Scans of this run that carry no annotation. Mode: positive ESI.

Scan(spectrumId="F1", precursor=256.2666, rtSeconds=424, peak_mz=[256.263,123.119,117.095,149.132,135.114,173.154,103.070,157.971,102.089,233.211,89.035,195.169,198.222,117.955,151.088,109.063,238.109,97.063], int=[100,18,15,12,11,9,9,8,8,8,7,7,7,7,7,7,7,6])

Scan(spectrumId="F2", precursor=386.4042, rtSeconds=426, peak_mz=[386.398,368.390,369.391,350.379,370.392,263.088,351.373,324.383,325.357,341.927,364.208,208.212,316.981,107.967,289.106,338.370,331.292,368.442], int=[100,83,18,9,8,7,7,6,6,6,6,6,6,6,6,6,4,4])

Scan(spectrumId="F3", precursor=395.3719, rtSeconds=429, peak_mz=[159.116,133.100,145.102,147.114,213.163,157.100,289.289,137.133,275.270,131.084,105.067,327.304,174.142,103.040,207.218,118.078,256.213,153.160], int=[100,66,63,50,45,44,41,39,38,37,36,32,31,28,27,26,26,24])

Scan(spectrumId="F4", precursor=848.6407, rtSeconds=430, peak_mz=[848.629,831.602,133.085,312.301,808.001,808.995,844.029,178.119,741.886,827.825,151.008,331.243,515.181,134.090,212.915,318.853,573.486,700.748], int=[100,17,6,6,6,6,5,4,4,4,4,4,4,3,3,3,3,3])

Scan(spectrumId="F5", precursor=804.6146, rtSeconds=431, peak_mz=[804.604,787.577,788.589,133.085,206.777,283.251,799.503,789.578,199.172,605.340,204.161,783.707,113.132,205.145,330.307,200.139,211.149,247.111], int=[100,20,14,12,9,9,9,8,7,7,6,6,6,6,6,6,6,6])

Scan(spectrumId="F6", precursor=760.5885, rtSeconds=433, peak_mz=[760.578,743.553,744.557,265.160,133.083,547.333,221.140,311.293,309.193,285.275,752.997,173.160,415.237,249.153,300.011,632.763,362.196,329.300], int=[100,15,6,5,4,3,3,3,3,3,3,3,3,2,2,2,2,2])

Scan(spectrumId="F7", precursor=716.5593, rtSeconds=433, peak_mz=[716.551,133.084,699.526,311.292,177.108,700.533,403.252,503.309,713.448,432.276,680.362,215.099,327.199,665.406,105.074,295.134,318.214,635.110], int=[100,19,19,15,11,11,9,8,8,7,7,7,7,7,7,7,7,7])

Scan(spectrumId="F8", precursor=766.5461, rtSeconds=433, peak_mz=[766.536,311.290,764.976,312.298,305.136,745.013,168.106,406.755,437.176,755.485,365.214,526.310,349.189,557.299,580.286,653.408,709.469,764.479], int=[100,40,35,21,21,18,17,17,17,17,16,16,15,15,15,15,15,15])

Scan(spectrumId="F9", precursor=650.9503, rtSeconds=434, peak_mz=[283.263,650.944,649.406,311.297,337.102,109.102,642.430,648.087,647.740,284.268,312.301,377.218,492.263,644.070,641.740,133.084,134.088,177.111], int=[100,52,25,17,16,15,14,14,13,13,13,12,12,11,9,9,9,9])

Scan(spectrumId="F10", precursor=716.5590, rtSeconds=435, peak_mz=[716.549,311.291,699.527,133.087,177.110,131.071,353.213,675.378,265.162,651.083,677.399,285.278,116.947,309.955,463.976,708.975,242.266,309.194], int=[100,24,18,16,12,10,10,10,9,9,9,8,7,7,7,7,7,7])

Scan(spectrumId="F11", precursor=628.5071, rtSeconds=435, peak_mz=[628.498,283.262,611.472,133.087,311.295,284.264,177.112,612.472,620.917,620.422,285.278,619.910,622.894,564.367,622.390,221.138,257.249,230.109], int=[100,72,26,24,22,22,21,15,14,13,11,11,11,10,9,9,8,7])

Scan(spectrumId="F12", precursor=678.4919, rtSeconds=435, peak_mz=[311.293,674.518,365.132,283.259,133.086,676.940,337.102,669.803,372.228,361.111,667.916,675.536,274.226,349.189,672.758,235.137,517.626,668.348], int=[100,59,58,42,41,41,36,35,32,28,28,28,27,27,27,26,26,26])

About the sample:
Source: Homo sapiens
Mass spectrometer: maXis
Study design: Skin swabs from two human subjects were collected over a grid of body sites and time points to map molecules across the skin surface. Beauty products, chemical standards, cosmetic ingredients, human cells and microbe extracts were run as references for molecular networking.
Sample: material: skin swab
Project: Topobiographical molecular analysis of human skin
